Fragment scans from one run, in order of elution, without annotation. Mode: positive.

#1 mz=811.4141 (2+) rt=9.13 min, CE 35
(308.157, 3), (555.283, 2), (666.131, 13), (666.911, 5), (671.442, 2), (680.155, 55), (681.056, 14), (722.747, 15), (723.679, 3), (727.809, 3), (728.461, 2), (736.698, 100), (737.485, 31), (788.212, 17), (789.013, 7), (793.676, 9), (794.397, 2), (801.967, 6), (994.487, 4), (995.582, 4), (1065.558, 5), (1066.540, 8), (1164.539, 10), (1165.576, 15), (1166.529, 4), (1221.492, 4), (1222.571, 7)

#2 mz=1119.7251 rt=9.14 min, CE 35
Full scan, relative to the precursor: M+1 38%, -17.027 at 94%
(871.727, 49), (988.052, 100), (1078.276, 93)

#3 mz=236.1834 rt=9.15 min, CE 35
(101.081, 14), (159.063, 47), (165.136, 24), (166.084, 84), (167.962, 6), (172.062, 45), (175.874, 3), (179.101, 28), (180.049, 66), (190.126, 35), (191.244, 6), (194.888, 16), (204.065, 6), (218.080, 100), (219.017, 17)

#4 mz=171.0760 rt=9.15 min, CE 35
(95.081, 4), (99.107, 3), (111.113, 7), (115.105, 7), (125.162, 15), (127.155, 3), (129.010, 6), (130.017, 24), (138.981, 100), (143.150, 9), (153.086, 86), (154.105, 7)

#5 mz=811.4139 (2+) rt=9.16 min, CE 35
(308.228, 3), (538.306, 3), (666.372, 16), (680.220, 43), (680.984, 13), (722.396, 4), (723.100, 13), (728.120, 4), (736.762, 100), (737.579, 22), (788.320, 19), (789.149, 3), (793.159, 5), (793.948, 9), (801.813, 5), (802.430, 2), (995.467, 4), (1065.530, 4), (1066.442, 6), (1164.562, 11), (1165.520, 13), (1166.644, 6), (1221.581, 5), (1222.560, 5)

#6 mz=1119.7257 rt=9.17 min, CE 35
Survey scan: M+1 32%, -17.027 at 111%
(605.658, 100)

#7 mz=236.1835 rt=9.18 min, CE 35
(105.982, 4), (110.017, 7), (137.883, 13), (149.047, 4), (159.194, 66), (172.137, 100), (176.000, 10), (176.955, 13), (179.150, 13), (190.237, 64), (191.179, 8), (204.115, 3), (208.172, 18), (218.187, 44)

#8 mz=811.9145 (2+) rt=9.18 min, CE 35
(308.267, 2), (439.294, 2), (666.224, 9), (666.961, 8), (680.296, 48), (681.050, 22), (722.874, 14), (723.572, 6), (727.836, 4), (728.586, 6), (736.771, 100), (737.634, 59), (788.353, 15), (789.115, 14), (793.779, 12), (794.534, 4), (802.259, 7), (994.457, 2), (995.370, 4), (1065.497, 4), (1066.495, 8), (1067.447, 4), (1164.506, 7), (1165.535, 20), (1166.523, 10), (1221.546, 4), (1222.553, 8), (1223.594, 4)

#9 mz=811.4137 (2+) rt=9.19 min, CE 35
(308.224, 4), (533.551, 2), (665.775, 8), (666.520, 11), (671.850, 3), (680.177, 70), (680.944, 16), (722.855, 21), (727.764, 4), (728.698, 3), (736.469, 63), (737.122, 100), (788.250, 24), (789.000, 6), (793.365, 10), (794.164, 6), (801.880, 8), (802.619, 3), (994.392, 5), (995.516, 3), (1065.511, 7), (1066.536, 9), (1164.589, 16), (1165.576, 18), (1166.560, 7), (1221.661, 6), (1222.527, 11), (1223.487, 4)

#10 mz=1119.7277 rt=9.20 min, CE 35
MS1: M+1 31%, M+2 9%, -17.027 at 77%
(1055.463, 57), (1091.132, 69), (1101.417, 100)

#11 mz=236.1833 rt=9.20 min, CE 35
(86.091, 100), (87.114, 54)

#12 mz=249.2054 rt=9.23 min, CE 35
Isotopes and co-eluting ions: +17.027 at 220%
(101.067, 9), (115.117, 33), (117.104, 15), (159.161, 3), (173.193, 100), (189.112, 7), (193.133, 5), (204.951, 3), (221.148, 3), (231.131, 13)

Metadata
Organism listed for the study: Brassica oleracea var. capitata
Acquired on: LTQ-FT (Thermo Fisher Scientific)
Run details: tissue: leaf; organism: Brassica oleracea var. capitata; cultivar: Hatukoi
Data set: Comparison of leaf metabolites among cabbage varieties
